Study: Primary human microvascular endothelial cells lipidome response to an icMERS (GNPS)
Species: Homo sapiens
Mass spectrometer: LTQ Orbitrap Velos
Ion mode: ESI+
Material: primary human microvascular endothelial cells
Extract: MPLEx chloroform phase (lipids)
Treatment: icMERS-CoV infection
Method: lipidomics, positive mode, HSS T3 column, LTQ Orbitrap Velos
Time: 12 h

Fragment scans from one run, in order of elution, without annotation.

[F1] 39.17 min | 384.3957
Product m/z | Abundance %
---: | ---:
298.3108 | 3
323.3291 | 100
328.3550 | 5
338.3772 | 4
366.3709 | 9

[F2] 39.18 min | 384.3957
Product m/z | Abundance %
---: | ---:
310.3728 | 5
323.3870 | 100
324.3110 | 3
328.3700 | 2
338.4021 | 9
356.4385 | 2
366.4134 | 27
367.4180 | 14

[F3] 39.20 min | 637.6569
Product m/z | Abundance %
---: | ---:
312.3817 | 6
326.3765 | 77
525.1532 | 4
564.5098 | 3
579.8116 | 4
581.3039 | 100
582.2976 | 19
619.5693 | 15
620.4597 | 5
629.3040 | 12

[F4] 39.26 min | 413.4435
Product m/z | Abundance %
---: | ---:
109.0996 | 5
125.0069 | 4
171.0048 | 9
189.0155 | 14
245.1530 | 11
301.1393 | 100
302.1424 | 13
366.3744 | 4
395.3342 | 6
395.4137 | 5

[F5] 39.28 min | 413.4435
Product m/z | Abundance %
---: | ---:
245.1922 | 24
287.1602 | 15
301.1677 | 48
313.1125 | 9
329.3222 | 9
353.4195 | 18
355.3460 | 20
357.1214 | 14
395.3484 | 100
396.4124 | 33

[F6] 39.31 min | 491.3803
Product m/z | Abundance %
---: | ---:
123.1369 | 5
270.3141 | 6
431.4026 | 9
433.4696 | 8
435.2108 | 19
445.4174 | 8
455.3966 | 12
473.3997 | 100
474.2602 | 10
482.7843 | 7

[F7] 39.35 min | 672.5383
Product m/z | Abundance %
---: | ---:
475.4729 | 36
476.4073 | 6
500.4015 | 4
501.4818 | 4
560.4797 | 100
561.4437 | 9
612.6063 | 18
613.5602 | 6
654.5798 | 4
655.6678 | 4

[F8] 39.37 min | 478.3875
Product m/z | Abundance %
---: | ---:
433.2870 | 100
434.1540 | 4
461.4524 | 7

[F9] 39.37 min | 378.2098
Product m/z | Abundance %
---: | ---:
245.0162 | 40
341.2184 | 40
348.3243 | 100

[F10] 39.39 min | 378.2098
Product m/z | Abundance %
---: | ---:
95.1140 | 7
115.0960 | 11
248.2760 | 15
276.3179 | 5
282.3300 | 6
292.0440 | 6
320.3706 | 10
321.2275 | 7
360.3321 | 100
361.2107 | 51

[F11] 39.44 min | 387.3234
Product m/z | Abundance %
---: | ---:
173.0998 | 10
201.1040 | 100
219.1812 | 9
243.2029 | 4
331.1812 | 6
369.3276 | 8
370.3882 | 7

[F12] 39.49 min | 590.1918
Product m/z | Abundance %
---: | ---:
307.2379 | 6
449.4778 | 7
490.4505 | 11
529.8301 | 10
530.5674 | 8
532.6258 | 13
545.5246 | 7
571.9094 | 29
572.6129 | 53
573.4642 | 100

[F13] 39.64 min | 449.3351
Product m/z | Abundance %
---: | ---:
123.0300 | 7
141.1241 | 6
165.1598 | 10
183.1161 | 8
391.4385 | 11
393.3091 | 10
403.4418 | 6
413.4894 | 10
431.4402 | 100
432.3220 | 7

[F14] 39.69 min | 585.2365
Product m/z | Abundance %
---: | ---:
211.1420 | 25
339.9937 | 16
566.2042 | 3
567.3555 | 13
568.1819 | 100

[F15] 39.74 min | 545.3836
Product m/z | Abundance %
---: | ---:
433.0593 | 10
471.4007 | 7
487.5299 | 13
489.2242 | 67
499.4634 | 16
500.4019 | 100
501.4031 | 8
509.5276 | 8
527.4387 | 86
528.4100 | 34

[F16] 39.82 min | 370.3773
Product m/z | Abundance %
---: | ---:
95.0850 | 3
97.1007 | 4
106.0856 | 3
109.0999 | 4
300.3273 | 4
314.1861 | 5
325.3280 | 12
340.3526 | 5
342.3714 | 6
352.3558 | 100

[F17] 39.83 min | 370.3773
Product m/z | Abundance %
---: | ---:
131.1237 | 3
296.3139 | 3
310.3416 | 2
314.2572 | 9
324.3484 | 3
325.2948 | 10
342.3335 | 8
352.3260 | 100
353.2905 | 15
355.2317 | 5

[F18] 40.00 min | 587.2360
Product m/z | Abundance %
---: | ---:
211.2155 | 6
250.1156 | 56
340.9755 | 3
341.9365 | 4
458.2782 | 5
527.4751 | 3
529.5316 | 3
531.2984 | 4
568.8305 | 8
570.1126 | 100

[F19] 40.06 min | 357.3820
Product m/z | Abundance %
---: | ---:
171.1821 | 32
189.1147 | 9
203.2314 | 28
223.2084 | 11
232.2257 | 9
265.2015 | 20
269.2566 | 11
299.1470 | 24
313.1327 | 12
339.4034 | 100

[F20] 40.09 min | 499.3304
Product m/z | Abundance %
---: | ---:
331.1438 | 2
387.2062 | 25
443.2686 | 100
499.3308 | 11

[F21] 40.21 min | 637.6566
Product m/z | Abundance %
---: | ---:
326.3755 | 100
459.3127 | 2
525.2977 | 2
563.4698 | 2
580.4580 | 2
581.3676 | 39
582.4012 | 8
619.6209 | 9
629.2820 | 8

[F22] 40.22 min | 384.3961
Product m/z | Abundance %
---: | ---:
282.3156 | 2
310.3087 | 26
323.3289 | 100
324.3609 | 3
328.3553 | 16
338.3761 | 10
342.3722 | 8
363.4243 | 2
366.3707 | 75

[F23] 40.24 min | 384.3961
Product m/z | Abundance %
---: | ---:
310.3525 | 5
323.3334 | 38
328.3764 | 7
338.4065 | 4
342.4049 | 4
356.4374 | 2
366.3618 | 100
367.3264 | 13

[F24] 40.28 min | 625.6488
Product m/z | Abundance %
---: | ---:
313.3691 | 100
314.3318 | 56
339.2873 | 12
519.4986 | 2
569.4734 | 2
607.4745 | 7

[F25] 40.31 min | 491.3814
Product m/z | Abundance %
---: | ---:
165.0482 | 5
270.3224 | 7
431.4808 | 13
433.4353 | 14
435.3489 | 9
445.4553 | 8
455.4976 | 7
473.4639 | 100
474.4215 | 11
483.0404 | 4

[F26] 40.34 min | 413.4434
Product m/z | Abundance %
---: | ---:
171.0043 | 12
189.0152 | 18
190.8614 | 3
193.8916 | 4
203.1422 | 5
245.1518 | 5
301.1393 | 100
302.1424 | 15
395.3268 | 7
395.4015 | 4

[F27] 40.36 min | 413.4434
Product m/z | Abundance %
---: | ---:
245.2318 | 15
287.2903 | 14
301.2016 | 55
302.2371 | 22
312.7877 | 10
357.4087 | 31
366.3470 | 11
367.3099 | 12
395.4062 | 100
396.4302 | 32

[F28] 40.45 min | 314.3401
Product m/z | Abundance %
---: | ---:
296.3385 | 100
297.2574 | 5

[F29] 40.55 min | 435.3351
Product m/z | Abundance %
---: | ---:
85.1020 | 18
128.1425 | 20
141.1799 | 25
276.1591 | 27
277.2562 | 21
291.2281 | 33
295.2024 | 15
309.3026 | 16
377.3702 | 37
417.4345 | 100

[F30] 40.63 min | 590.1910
Product m/z | Abundance %
---: | ---:
309.1456 | 9
527.5601 | 11
530.4698 | 16
531.6247 | 24
532.5204 | 16
545.4938 | 10
555.4664 | 10
571.5611 | 26
572.6695 | 43
573.4604 | 100

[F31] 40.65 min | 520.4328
Product m/z | Abundance %
---: | ---:
113.0583 | 38
123.1163 | 46
133.0861 | 48
227.1999 | 57
264.2648 | 100
280.2600 | 45
400.9418 | 43
407.3244 | 38
408.3343 | 39
502.4976 | 83

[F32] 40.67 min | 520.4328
Product m/z | Abundance %
---: | ---:
390.3065 | 9
407.2501 | 9
408.3599 | 9
433.2813 | 8
435.4135 | 8
460.2357 | 9
462.4474 | 14
475.2523 | 9
502.4842 | 100
503.3696 | 66

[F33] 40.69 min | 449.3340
Product m/z | Abundance %
---: | ---:
123.1313 | 8
165.1058 | 17
183.1664 | 9
291.1182 | 7
323.2169 | 7
391.4631 | 13
393.3147 | 17
413.4103 | 13
431.4211 | 100
432.3197 | 11

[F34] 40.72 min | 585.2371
Product m/z | Abundance %
---: | ---:
211.2063 | 22
340.0671 | 13
566.3396 | 2
568.1830 | 100

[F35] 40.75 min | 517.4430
Product m/z | Abundance %
---: | ---:
363.3112 | 15
405.3170 | 100
406.3026 | 2
445.3972 | 4
499.4482 | 2
502.3987 | 13

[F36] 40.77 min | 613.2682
Product m/z | Abundance %
---: | ---:
239.1626 | 17
355.1352 | 19
356.1635 | 15
357.1653 | 17
555.4510 | 23
557.2497 | 55
577.5342 | 15
594.4606 | 25
595.5558 | 100
596.2764 | 55

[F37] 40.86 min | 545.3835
Product m/z | Abundance %
---: | ---:
347.1751 | 14
403.2368 | 9
415.2376 | 20
443.2636 | 11
444.2722 | 66
471.3000 | 24
489.3040 | 9
500.3342 | 100
502.3294 | 9
527.4921 | 10

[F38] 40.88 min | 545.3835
Product m/z | Abundance %
---: | ---:
471.3641 | 6
485.4913 | 7
487.3413 | 6
489.2508 | 43
499.3783 | 18
500.4108 | 100
501.3636 | 7
502.4702 | 8
527.4918 | 50
528.4794 | 18

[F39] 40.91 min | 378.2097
Product m/z | Abundance %
---: | ---:
97.0641 | 48
109.9627 | 42
187.2235 | 49
252.3081 | 47
348.3215 | 100

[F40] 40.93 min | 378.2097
Product m/z | Abundance %
---: | ---:
85.0002 | 13
95.0478 | 13
99.0977 | 26
113.0700 | 17
123.0877 | 22
248.1158 | 24
320.3411 | 16
348.2455 | 54
360.3888 | 100
361.3176 | 39

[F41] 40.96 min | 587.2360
Product m/z | Abundance %
---: | ---:
211.1665 | 13
212.0478 | 4
250.2010 | 43
340.0725 | 4
341.2817 | 3
342.0284 | 7
458.1805 | 4
500.5295 | 3
569.5404 | 25
570.3722 | 100

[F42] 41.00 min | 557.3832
Product m/z | Abundance %
---: | ---:
292.2357 | 10
445.3694 | 11
475.5170 | 3
484.5155 | 4
494.4080 | 3
501.3255 | 100
538.6458 | 2
539.5622 | 25
540.5020 | 31
549.0211 | 11

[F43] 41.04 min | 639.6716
Product m/z | Abundance %
---: | ---:
283.2082 | 10
353.4053 | 10
363.3010 | 10
579.4943 | 26
581.5912 | 30
583.3188 | 100
584.5050 | 40
604.7662 | 17
621.5803 | 48
622.7778 | 14

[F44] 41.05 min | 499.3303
Product m/z | Abundance %
---: | ---:
387.2063 | 17
443.2687 | 100
499.3311 | 17

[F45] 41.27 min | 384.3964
Product m/z | Abundance %
---: | ---:
97.1003 | 2
272.2926 | 3
298.3076 | 3
299.1635 | 4
310.3089 | 32
323.3290 | 59
324.3610 | 16
328.3561 | 5
342.3703 | 8
366.3710 | 100

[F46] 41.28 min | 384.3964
Product m/z | Abundance %
---: | ---:
323.3566 | 21
328.3349 | 2
342.2824 | 3
366.3732 | 100
367.3184 | 13

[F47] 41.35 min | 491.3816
Product m/z | Abundance %
---: | ---:
123.1631 | 7
379.4183 | 7
431.4695 | 16
433.3850 | 21
435.4567 | 8
445.5120 | 7
446.3523 | 11
455.5556 | 6
473.4928 | 100
474.4084 | 10

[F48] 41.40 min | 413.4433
Product m/z | Abundance %
---: | ---:
127.9215 | 4
171.0043 | 11
189.0149 | 17
301.1395 | 100
302.1416 | 15
310.3143 | 4
353.3625 | 4
366.3692 | 6
395.3269 | 5
395.4026 | 7

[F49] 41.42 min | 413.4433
Product m/z | Abundance %
---: | ---:
255.2206 | 15
283.1966 | 15
287.3106 | 28
301.1772 | 78
302.2747 | 25
329.2986 | 19
353.3353 | 25
357.2982 | 16
395.4447 | 100
396.4112 | 35

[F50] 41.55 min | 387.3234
Product m/z | Abundance %
---: | ---:
173.0900 | 13
201.1184 | 100
202.1157 | 8
217.1801 | 8
219.1026 | 15
243.1886 | 12
255.1827 | 3
331.2153 | 10
369.2995 | 16
370.3209 | 7

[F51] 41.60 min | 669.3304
Product m/z | Abundance %
---: | ---:
295.3315 | 55
340.0140 | 29
356.4354 | 41
568.3909 | 12
609.3730 | 11
623.5749 | 15
624.4386 | 61
649.8953 | 14
651.4238 | 75
652.3154 | 100

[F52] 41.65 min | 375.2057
Product m/z | Abundance %
---: | ---:
263.0820 | 17
319.1442 | 72
375.2063 | 100

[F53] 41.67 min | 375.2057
Product m/z | Abundance %
---: | ---:
189.1909 | 2
263.1048 | 2
319.1881 | 100
320.1224 | 10
357.3638 | 7
358.2125 | 3

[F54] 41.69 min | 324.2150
Product m/z | Abundance %
---: | ---:
264.2873 | 4
265.2573 | 3
266.2261 | 3
268.2195 | 2
279.0964 | 100
306.2572 | 15
307.1956 | 9

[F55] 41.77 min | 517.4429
Product m/z | Abundance %
---: | ---:
363.3468 | 15
405.3328 | 100
445.4095 | 4
502.5144 | 12

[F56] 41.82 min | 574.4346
Product m/z | Abundance %
---: | ---:
420.4505 | 15
476.4393 | 13
487.4207 | 32
518.4242 | 18
529.3253 | 13
538.6550 | 13
555.5315 | 15
556.4940 | 100
557.5212 | 67
563.5852 | 14

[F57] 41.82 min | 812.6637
Product m/z | Abundance %
---: | ---:
120.9655 | 12
184.0726 | 38
207.9972 | 74
319.1454 | 5
326.3403 | 92
375.2063 | 100
431.2686 | 87
487.3306 | 26
605.5468 | 24
627.5298 | 20

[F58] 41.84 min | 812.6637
Product m/z | Abundance %
---: | ---:
207.9573 | 7
326.3602 | 41
375.2583 | 2
431.2633 | 12
487.3267 | 100
488.1082 | 3
605.6097 | 4
627.5836 | 41
725.6896 | 4
794.7275 | 2

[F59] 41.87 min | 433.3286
Product m/z | Abundance %
---: | ---:
85.0851 | 37
99.0817 | 18
127.0741 | 61
141.1027 | 72
149.0034 | 18
275.0984 | 100
289.0695 | 83
293.2470 | 23
307.1560 | 26
415.4652 | 8

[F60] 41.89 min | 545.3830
Product m/z | Abundance %
---: | ---:
403.3344 | 18
405.4174 | 18
433.4911 | 20
459.4195 | 17
485.3372 | 19
489.3433 | 69
500.4496 | 17
526.4258 | 13
527.5056 | 100
528.4975 | 35

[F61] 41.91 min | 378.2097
Product m/z | Abundance %
---: | ---:
99.1148 | 23
113.1114 | 11
115.0964 | 13
125.1685 | 10
141.1389 | 10
157.1781 | 16
295.2932 | 11
322.2348 | 10
360.3259 | 100
361.3330 | 38

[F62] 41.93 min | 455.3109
Product m/z | Abundance %
---: | ---:
217.2686 | 16
245.1913 | 14
315.1866 | 19
318.2275 | 16
329.2622 | 28
385.4018 | 11
397.2710 | 13
399.2982 | 44
437.3192 | 100
438.4294 | 30

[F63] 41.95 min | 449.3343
Product m/z | Abundance %
---: | ---:
109.1163 | 7
123.0704 | 16
137.1435 | 5
151.1855 | 6
308.2129 | 6
391.4598 | 11
393.2457 | 11
413.2928 | 13
431.3639 | 100
432.3058 | 7

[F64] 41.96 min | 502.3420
Product m/z | Abundance %
---: | ---:
264.2677 | 2
334.1548 | 3
363.3213 | 21
390.2170 | 95
446.2795 | 100
502.3422 | 32

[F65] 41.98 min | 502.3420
Product m/z | Abundance %
---: | ---:
363.3645 | 13
390.2802 | 10
446.2922 | 100
484.3977 | 3
485.4459 | 6

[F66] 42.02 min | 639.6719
Product m/z | Abundance %
---: | ---:
314.3905 | 44
326.3776 | 32
527.4011 | 13
579.5910 | 12
581.5558 | 36
582.3612 | 16
583.3246 | 100
584.5092 | 19
621.6212 | 60
622.5800 | 52

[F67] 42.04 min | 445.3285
Product m/z | Abundance %
---: | ---:
132.1377 | 100
139.1475 | 2
149.0225 | 23
149.0590 | 4
167.0325 | 2
193.0851 | 8
314.3402 | 41
333.2740 | 3
377.3142 | 4
427.3526 | 3

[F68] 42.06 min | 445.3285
Product m/z | Abundance %
---: | ---:
132.1387 | 71
139.1532 | 82
141.1379 | 46
149.0575 | 13
287.0592 | 25
289.1832 | 40
305.1976 | 18
307.1932 | 100
427.3977 | 47
428.9735 | 31

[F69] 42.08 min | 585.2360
Product m/z | Abundance %
---: | ---:
193.1636 | 3
211.1297 | 16
339.7845 | 11
340.4157 | 6
523.4049 | 4
527.4366 | 3
529.2325 | 16
538.5477 | 5
566.4425 | 13
568.0441 | 100

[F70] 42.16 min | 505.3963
Product m/z | Abundance %
---: | ---:
123.1190 | 4
151.1997 | 5
445.4252 | 7
448.4039 | 6
449.2862 | 28
459.4984 | 5
469.5538 | 12
487.4938 | 100
488.4390 | 14
497.0688 | 6

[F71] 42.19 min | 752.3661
Product m/z | Abundance %
---: | ---:
184.1053 | 100
364.4163 | 11
392.3478 | 19
611.6219 | 10
654.7512 | 7
665.6373 | 15
671.7610 | 6
707.5906 | 8
717.6922 | 13
734.7119 | 25

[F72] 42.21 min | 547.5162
Product m/z | Abundance %
---: | ---:
210.1538 | 68
227.1513 | 18
394.3920 | 16
512.4478 | 3
529.6673 | 12
530.4462 | 100
531.4563 | 4

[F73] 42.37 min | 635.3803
Product m/z | Abundance %
---: | ---:
161.0953 | 3
345.1231 | 16
373.1546 | 5
401.1853 | 90
429.2166 | 12
457.2480 | 100
513.3110 | 3
523.2581 | 23
579.3200 | 34
635.3832 | 11

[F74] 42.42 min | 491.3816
Product m/z | Abundance %
---: | ---:
123.1387 | 7
165.1474 | 5
431.4708 | 6
433.3475 | 13
435.1989 | 8
445.4043 | 11
446.3958 | 8
455.5086 | 9
473.4309 | 100
474.3795 | 7

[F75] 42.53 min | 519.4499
Product m/z | Abundance %
---: | ---:
364.3512 | 5
365.3093 | 6
405.3520 | 5
406.3334 | 32
407.3375 | 53
447.4721 | 3
463.2706 | 4
501.4507 | 23
504.4965 | 10
519.4573 | 100

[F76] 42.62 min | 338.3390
Product m/z | Abundance %
---: | ---:
109.0974 | 4
123.1364 | 4
149.1978 | 4
184.2368 | 7
226.2687 | 6
240.2267 | 9
268.2645 | 8
282.2396 | 9
320.3004 | 10
321.3343 | 100

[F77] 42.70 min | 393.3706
Product m/z | Abundance %
---: | ---:
95.0848 | 17
109.1005 | 27
111.1162 | 16
113.0591 | 18
123.1161 | 30
137.1318 | 33
151.1472 | 16
183.1371 | 38
375.3602 | 29
393.3684 | 100

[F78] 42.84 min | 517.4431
Product m/z | Abundance %
---: | ---:
251.1985 | 2
363.2805 | 15
405.3412 | 100
445.5125 | 5
502.4119 | 11
517.4478 | 89

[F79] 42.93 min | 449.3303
Product m/z | Abundance %
---: | ---:
141.1768 | 28
142.0951 | 22
151.1050 | 10
290.1615 | 15
291.1939 | 18
307.2218 | 19
308.2289 | 45
309.2079 | 54
391.4639 | 14
431.4135 | 100

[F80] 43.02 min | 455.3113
Product m/z | Abundance %
---: | ---:
175.0782 | 11
216.1284 | 30
217.2086 | 11
245.2128 | 11
318.1781 | 12
325.1155 | 11
329.2144 | 12
399.2797 | 49
437.4749 | 100
438.4229 | 26

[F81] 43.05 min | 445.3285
Product m/z | Abundance %
---: | ---:
97.1006 | 3
132.1377 | 100
139.1471 | 3
149.0227 | 23
149.0593 | 3
193.0853 | 6
314.3405 | 40
333.2747 | 5
389.2212 | 10
427.3544 | 3

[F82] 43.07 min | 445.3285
Product m/z | Abundance %
---: | ---:
132.1225 | 84
139.1342 | 100
141.1413 | 65
287.1599 | 58
289.1215 | 69
307.2172 | 61
314.3630 | 93
389.2840 | 32
427.3929 | 68
429.2623 | 18

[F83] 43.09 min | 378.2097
Product m/z | Abundance %
---: | ---:
109.1004 | 100
113.0590 | 44
115.0751 | 55
209.7567 | 38

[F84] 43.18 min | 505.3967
Product m/z | Abundance %
---: | ---:
291.3162 | 5
407.4453 | 5
445.3800 | 5
447.4789 | 9
448.7067 | 6
449.3362 | 12
459.4163 | 5
469.5327 | 8
487.4774 | 100
488.4742 | 10

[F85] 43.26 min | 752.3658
Product m/z | Abundance %
---: | ---:
184.0781 | 100
389.3580 | 10
392.3503 | 16
611.7115 | 11
665.4401 | 10
692.5634 | 11
693.5442 | 10
694.6689 | 10
734.6452 | 14
735.6947 | 13

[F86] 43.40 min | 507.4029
Product m/z | Abundance %
---: | ---:
193.2156 | 3
447.3794 | 2
451.3941 | 2
461.4495 | 4
471.4345 | 12
489.4619 | 100
490.5759 | 3

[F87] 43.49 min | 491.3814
Product m/z | Abundance %
---: | ---:
123.0840 | 10
347.3185 | 5
417.4947 | 5
431.5095 | 12
433.4670 | 9
434.6606 | 5
435.3820 | 6
446.3703 | 13
473.4800 | 100
474.3326 | 13

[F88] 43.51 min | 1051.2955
Product m/z | Abundance %
---: | ---:
703.5505 | 10
754.8725 | 13
895.6918 | 11
921.0947 | 17
931.6217 | 100
947.8347 | 14
988.5915 | 13
1014.7253 | 11
1033.3118 | 29
1034.0499 | 49

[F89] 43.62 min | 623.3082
Product m/z | Abundance %
---: | ---:
249.2893 | 2
267.2345 | 35
322.0125 | 18
511.2724 | 12
567.3329 | 100
567.9996 | 5
577.4360 | 2
578.5328 | 2
604.7922 | 6
606.1583 | 74

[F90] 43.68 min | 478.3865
Product m/z | Abundance %
---: | ---:
308.3792 | 8
420.4844 | 2
433.3231 | 100
460.3770 | 18
461.3971 | 11
462.5019 | 8

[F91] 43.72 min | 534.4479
Product m/z | Abundance %
---: | ---:
308.0952 | 13
404.3637 | 15
447.3807 | 28
457.4592 | 10
474.4806 | 10
479.3821 | 11
499.4477 | 22
516.5911 | 100
517.5493 | 48
518.3768 | 10

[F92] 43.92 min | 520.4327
Product m/z | Abundance %
---: | ---:
447.3888 | 5
464.4542 | 6
465.3540 | 5
474.5657 | 4
475.3304 | 4
478.3168 | 4
485.3120 | 8
502.5834 | 100
503.3866 | 33
504.5880 | 5

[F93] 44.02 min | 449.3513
Product m/z | Abundance %
---: | ---:
85.1106 | 50
99.0710 | 34
141.1018 | 100
142.0976 | 74
289.2777 | 22
290.1369 | 59
291.1217 | 62
308.1698 | 65
309.1738 | 78
431.4845 | 59

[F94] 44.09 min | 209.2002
Product m/z | Abundance %
---: | ---:
135.1110 | 3
139.1805 | 5
149.0483 | 83
151.0329 | 4
167.0401 | 55
173.1429 | 3
182.1950 | 9
191.0645 | 100
192.1422 | 2

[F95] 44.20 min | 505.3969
Product m/z | Abundance %
---: | ---:
307.3350 | 13
349.3567 | 9
375.4008 | 9
407.3578 | 19
431.3373 | 9
447.6503 | 10
449.2680 | 32
469.6509 | 9
487.5032 | 100
497.0176 | 27

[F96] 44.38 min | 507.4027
Product m/z | Abundance %
---: | ---:
183.2026 | 4
252.9681 | 4
329.4088 | 5
448.4388 | 9
451.4142 | 8
461.5066 | 7
471.5481 | 9
477.3286 | 4
489.5117 | 100
490.5468 | 7

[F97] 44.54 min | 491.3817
Product m/z | Abundance %
---: | ---:
123.1442 | 6
375.3588 | 3
417.5111 | 6
431.4427 | 5
434.5159 | 5
435.4358 | 4
445.5201 | 4
446.4040 | 3
473.4915 | 100
474.4551 | 10

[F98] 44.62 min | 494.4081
Product m/z | Abundance %
---: | ---:
95.0849 | 28
258.9888 | 17
274.2570 | 20
277.2165 | 19
295.2258 | 20
337.0645 | 18
438.2256 | 23
439.2018 | 64
476.4482 | 65
494.4097 | 100

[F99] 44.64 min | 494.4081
Product m/z | Abundance %
---: | ---:
438.2628 | 2
439.2173 | 9
448.2335 | 18
449.3414 | 100
476.4077 | 24
477.4893 | 8

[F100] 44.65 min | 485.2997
Product m/z | Abundance %
---: | ---:
142.0961 | 65
149.0587 | 100
157.9310 | 56
212.9775 | 60
281.1510 | 47
354.9183 | 60
468.2332 | 54
473.7433 | 50
